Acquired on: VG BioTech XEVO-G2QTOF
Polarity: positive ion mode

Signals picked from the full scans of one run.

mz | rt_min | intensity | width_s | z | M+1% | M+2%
176.111 | 4.55 | 4.0e2 | 1 | - | - | -
158.002 | 4.55 | 3.5e2 | 3 | - | - | -
207.137 | 4.55 | 3.4e2 | 1 | - | - | -
409.186 | 4.56 | 2.7e2 | 1 | - | - | -
171.996 | 4.56 | 2.9e2 | 1 | - | - | -
141.959 | 4.56 | 3.5e2 | 2 | - | - | -
199.989 | 4.56 | 3.1e2 | 1 | - | - | -
171.993 | 4.56 | 3.0e2 | 1 | - | - | -
648.131 | 4.57 | 4.0e2 | 2 | - | - | -
432.261 | 4.57 | 3.0e2 | 1 | - | - | -
236.169 | 4.57 | 2.8e2 | 1 | - | - | -
113.965 | 4.57 | 3.0e2 | 1 | - | - | -
207.139 | 4.57 | 3.9e2 | 1 | - | - | -
182.987 | 4.58 | 4.0e2 | 1 | - | - | -
165.129 | 4.58 | 2.9e2 | 3 | - | - | -
141.957 | 4.58 | 2.9e2 | 1 | - | - | -
487.127 | 4.59 | 3.7e2 | 2 | - | - | -
199.989 | 4.59 | 3.4e2 | 2 | - | - | -
340.078 | 4.59 | 3.0e2 | 1 | - | - | -
141.959 | 4.59 | 2.9e2 | 1 | - | - | -
236.171 | 4.60 | 2.8e2 | 1 | - | - | -
154.992 | 4.60 | 3.5e2 | 1 | - | - | -
182.986 | 4.60 | 3.9e2 | 2 | - | - | -
154.989 | 4.60 | 2.7e2 | 1 | - | - | -
543.208 | 4.61 | 3.2e2 | 1 | - | - | -
113.963 | 4.62 | 2.7e2 | 1 | - | - | -
159.968 | 4.62 | 2.7e2 | 1 | - | - | -
237.115 | 4.62 | 4.5e2 | 2 | - | - | -
207.102 | 4.62 | 4.2e2 | 3 | - | - | -
141.959 | 4.62 | 3.8e2 | 3 | - | - | -
231.054 | 4.62 | 3.2e2 | 1 | - | - | -
335.061 | 4.62 | 5.2e2 | 2 | - | - | -
236.169 | 4.63 | 3.4e2 | 2 | - | - | -
154.990 | 4.63 | 3.3e2 | 1 | - | - | -
171.151 | 4.63 | 3.0e2 | 0 | - | - | -
317.056 | 4.63 | 2.8e2 | 1 | - | - | -
158.002 | 4.64 | 3.7e2 | 1 | - | - | -
192.144 | 4.64 | 2.7e2 | 1 | - | - | -
158.004 | 4.64 | 4.2e2 | 3 | - | - | -
199.991 | 4.64 | 4.5e2 | 2 | - | - | -
182.986 | 4.64 | 4.2e2 | 1 | - | - | -
154.990 | 4.65 | 2.8e2 | 1 | - | - | -
113.964 | 4.65 | 2.7e2 | 1 | - | - | -
416.269 | 4.65 | 3.6e2 | 1 | - | - | -
189.091 | 4.65 | 2.8e2 | 1 | - | - | -
207.099 | 4.66 | 2.8e2 | 1 | - | - | -
149.045 | 4.66 | 3.1e2 | 3 | - | - | -
502.170 | 4.66 | 4.8e2 | 2 | - | - | -
207.104 | 4.66 | 3.0e2 | 0 | - | - | -
171.991 | 4.66 | 2.9e2 | 1 | - | - | -
112.018 | 4.67 | 4.7e2 | 1 | - | - | -
179.109 | 4.67 | 2.7e2 | 1 | - | - | -
191.144 | 4.67 | 2.7e2 | 1 | - | - | -
141.960 | 4.68 | 3.5e2 | 1 | - | - | -
182.985 | 4.68 | 3.6e2 | 1 | - | - | -
159.966 | 4.68 | 2.7e2 | 1 | - | - | -
222.099 | 4.68 | 4.9e2 | 2 | 1 | 22 | -
541.193 | 4.68 | 3.4e2 | 2 | - | - | -
207.134 | 4.69 | 3.0e2 | 2 | - | - | -
207.143 | 4.69 | 4.5e2 | 2 | - | - | -
559.205 | 4.70 | 3.2e2 | 2 | - | - | -
207.065 | 4.70 | 5.9e2 | 3 | - | - | -
559.193 | 4.70 | 3.5e2 | 1 | - | - | -
207.139 | 4.71 | 5.9e2 | 2 | - | - | -
141.963 | 4.71 | 3.3e2 | 1 | - | - | -
158.003 | 4.71 | 4.2e2 | 3 | - | - | -
169.978 | 4.71 | 3.1e2 | 2 | - | - | -
192.067 | 4.71 | 3.5e2 | 3 | - | - | -
171.148 | 4.72 | 3.0e2 | 1 | - | - | -
171.992 | 4.73 | 3.2e2 | 3 | - | - | -
141.959 | 4.73 | 3.2e2 | 1 | - | - | -
184.986 | 4.74 | 2.8e2 | 1 | - | - | -
236.168 | 4.74 | 3.0e2 | 2 | - | - | -
647.128 | 4.75 | 6.0e2 | 3 | - | - | -
130.965 | 4.75 | 5.6e2 | 2 | - | - | -
182.990 | 4.75 | 3.1e2 | 1 | - | - | -
154.991 | 4.75 | 3.8e2 | 2 | - | - | -
647.119 | 4.75 | 4.2e2 | 1 | 1 | 47 | -
158.004 | 4.76 | 5.0e2 | 3 | - | - | -
205.123 | 4.76 | 3.3e2 | 1 | - | - | -
207.072 | 4.76 | 2.8e2 | 2 | - | - | -
171.995 | 4.76 | 2.6e2 | 2 | - | - | -
163.132 | 4.77 | 4.0e2 | 2 | - | - | -
207.064 | 4.78 | 3.8e2 | 2 | - | - | -
647.118 | 4.79 | 3.8e2 | 2 | 1 | 33 | -
199.987 | 4.79 | 3.8e2 | 1 | - | - | -
158.007 | 4.80 | 2.7e2 | 1 | - | - | -
128.951 | 4.80 | 4.8e2 | 1 | - | - | -
236.167 | 4.80 | 3.9e2 | 1 | - | - | -
171.992 | 4.81 | 3.3e2 | 1 | - | - | -
113.963 | 4.81 | 2.8e2 | 2 | - | - | -
154.991 | 4.81 | 3.1e2 | 3 | - | - | -
141.958 | 4.82 | 4.2e2 | 1 | - | - | -
182.987 | 4.83 | 4.7e2 | 3 | - | - | -
169.979 | 4.83 | 2.9e2 | 1 | - | - | -
137.988 | 4.84 | 2.7e2 | 2 | - | - | -
236.169 | 4.84 | 3.6e2 | 2 | - | - | -
171.992 | 4.85 | 3.1e2 | 1 | - | - | -
171.151 | 4.85 | 2.7e2 | 2 | - | - | -
130.970 | 4.86 | 3.9e2 | 1 | - | - | -
199.988 | 4.86 | 3.8e2 | 3 | - | - | -
154.992 | 4.87 | 2.7e2 | 1 | - | - | -
112.018 | 4.88 | 4.8e2 | 2 | - | - | -
130.009 | 4.88 | 2.9e2 | 1 | - | - | -
110.521 | 4.88 | 3.0e2 | 1 | - | - | -
339.107 | 4.89 | 3.2e2 | 1 | - | - | -
158.003 | 4.89 | 4.2e2 | 4 | - | - | -
236.169 | 4.89 | 3.8e2 | 1 | - | - | -
156.966 | 4.89 | 2.9e2 | 1 | - | - | -
647.126 | 4.90 | 4.8e2 | 2 | - | - | -
112.019 | 4.91 | 3.7e2 | 1 | - | - | -
111.520 | 4.92 | 2.8e2 | 1 | - | - | -
113.963 | 4.92 | 3.2e2 | 2 | - | - | -
370.123 | 4.92 | 4.0e2 | 1 | - | - | -
339.107 | 4.93 | 2.6e2 | 1 | - | - | -
199.987 | 4.94 | 3.2e2 | 3 | - | - | -
335.066 | 4.94 | 4.0e2 | 1 | - | - | -
809.321 | 4.94 | 4.0e2 | 2 | - | - | -
793.334 | 4.95 | 2.6e2 | 0 | - | - | -
317.050 | 4.95 | 4.0e2 | 0 | - | - | -
351.108 | 4.95 | 3.5e2 | 1 | - | - | -
335.061 | 4.96 | 4.1e2 | 1 | - | - | -
209.154 | 4.96 | 4.6e2 | 1 | - | - | -
158.006 | 4.97 | 3.2e2 | 1 | - | - | -
191.145 | 4.97 | 3.0e2 | 3 | - | - | -
457.208 | 4.97 | 3.1e2 | 2 | - | - | -
236.171 | 4.97 | 3.2e2 | 1 | - | - | -
647.128 | 4.99 | 3.7e2 | 1 | 1 | 44 | -
207.070 | 4.99 | 3.7e2 | 0 | - | - | -
209.157 | 4.99 | 3.0e2 | 1 | - | - | -
199.987 | 4.99 | 4.0e2 | 1 | - | - | -
169.976 | 4.99 | 3.1e2 | 1 | - | - | -
182.985 | 5.00 | 3.3e2 | 1 | - | - | -
141.962 | 5.00 | 2.8e2 | 2 | - | - | -
141.958 | 5.00 | 4.3e2 | 1 | - | - | -
112.019 | 5.00 | 4.7e2 | 2 | - | - | -
154.990 | 5.00 | 3.4e2 | 3 | - | - | -
207.064 | 5.00 | 3.0e2 | 0 | - | - | -
335.063 | 5.01 | 2.7e2 | 3 | - | - | -
647.119 | 5.02 | 3.1e2 | 1 | - | - | -
128.951 | 5.02 | 3.4e2 | 2 | - | - | -
156.968 | 5.02 | 2.8e2 | 2 | - | - | -
199.989 | 5.03 | 2.9e2 | 2 | - | - | -
133.102 | 5.03 | 3.7e2 | 1 | - | - | -
207.163 | 5.03 | 4.4e2 | 1 | - | - | -
133.100 | 5.04 | 2.7e2 | 0 | - | - | -
112.017 | 5.05 | 5.3e2 | 2 | - | - | -
457.210 | 5.05 | 5.2e2 | 3 | 1 | 25 | -
113.964 | 5.05 | 2.7e2 | 4 | - | - | -
141.959 | 5.06 | 4.0e2 | 3 | - | - | -
112.021 | 5.06 | 3.0e2 | 1 | - | - | -
113.963 | 5.07 | 3.1e2 | 1 | - | - | -
335.059 | 5.07 | 2.9e2 | 1 | - | - | -
317.052 | 5.07 | 2.7e2 | 1 | - | - | -
199.990 | 5.08 | 3.2e2 | 4 | - | - | -
182.991 | 5.08 | 3.3e2 | 1 | - | - | -
182.986 | 5.09 | 4.6e2 | 1 | - | - | -
171.993 | 5.09 | 4.9e2 | 1 | - | - | -
225.151 | 5.09 | 5.0e2 | 2 | - | - | -
619.283 | 5.10 | 4.9e2 | 0 | - | - | -
647.126 | 5.10 | 3.0e2 | 1 | - | - | -
113.967 | 5.10 | 2.8e2 | 1 | - | - | -
110.026 | 5.10 | 2.7e2 | 1 | - | - | -
573.264 | 5.10 | 2.8e2 | 2 | - | - | -
207.141 | 5.11 | 3.4e2 | 3 | 1 | 12 | -
636.271 | 5.11 | 3.0e2 | 3 | - | - | -
141.959 | 5.11 | 4.1e2 | 5 | - | - | -
112.018 | 5.11 | 4.6e2 | 3 | - | - | -
199.986 | 5.11 | 4.0e2 | 2 | - | - | -
182.985 | 5.11 | 3.0e2 | 0 | - | - | -
635.270 | 5.11 | 5.5e2 | 3 | - | - | -
171.995 | 5.13 | 3.5e2 | 2 | - | - | -
512.204 | 5.13 | 3.1e2 | 3 | - | - | -
159.964 | 5.13 | 2.6e2 | 4 | - | - | -
130.966 | 5.14 | 6.0e2 | 5 | - | - | -
192.052 | 5.14 | 3.3e2 | 3 | - | - | -
184.985 | 5.14 | 2.8e2 | 0 | - | - | -
307.264 | 5.14 | 2.7e2 | 2 | - | - | -
335.061 | 5.14 | 3.1e2 | 2 | - | - | -
635.285 | 5.14 | 3.1e2 | 1 | - | - | -
158.002 | 5.15 | 5.2e2 | 1 | - | - | -
112.018 | 5.15 | 5.2e2 | 1 | - | - | -
182.984 | 5.16 | 3.2e2 | 1 | - | - | -
169.976 | 5.16 | 2.7e2 | 1 | - | - | -
159.964 | 5.16 | 3.4e2 | 1 | - | - | -
355.118 | 5.17 | 3.7e2 | 3 | - | - | -
171.149 | 5.17 | 5.1e2 | 1 | - | - | -
335.061 | 5.17 | 3.3e2 | 1 | - | - | -
154.992 | 5.19 | 3.3e2 | 2 | - | - | -
169.977 | 5.19 | 3.4e2 | 2 | - | - | -
171.148 | 5.19 | 3.3e2 | 1 | - | - | -
171.993 | 5.20 | 3.7e2 | 2 | - | - | -
191.143 | 5.20 | 3.1e2 | 2 | - | - | -
159.964 | 5.20 | 2.9e2 | 1 | - | - | -
158.006 | 5.21 | 4.0e2 | 1 | - | - | -
113.963 | 5.21 | 3.0e2 | 2 | - | - | -
128.951 | 5.22 | 3.5e2 | 5 | - | - | -
647.124 | 5.22 | 3.2e2 | 3 | 1 | 33 | -
112.018 | 5.22 | 5.3e2 | 5 | - | - | -
171.989 | 5.22 | 2.8e2 | 1 | - | - | -
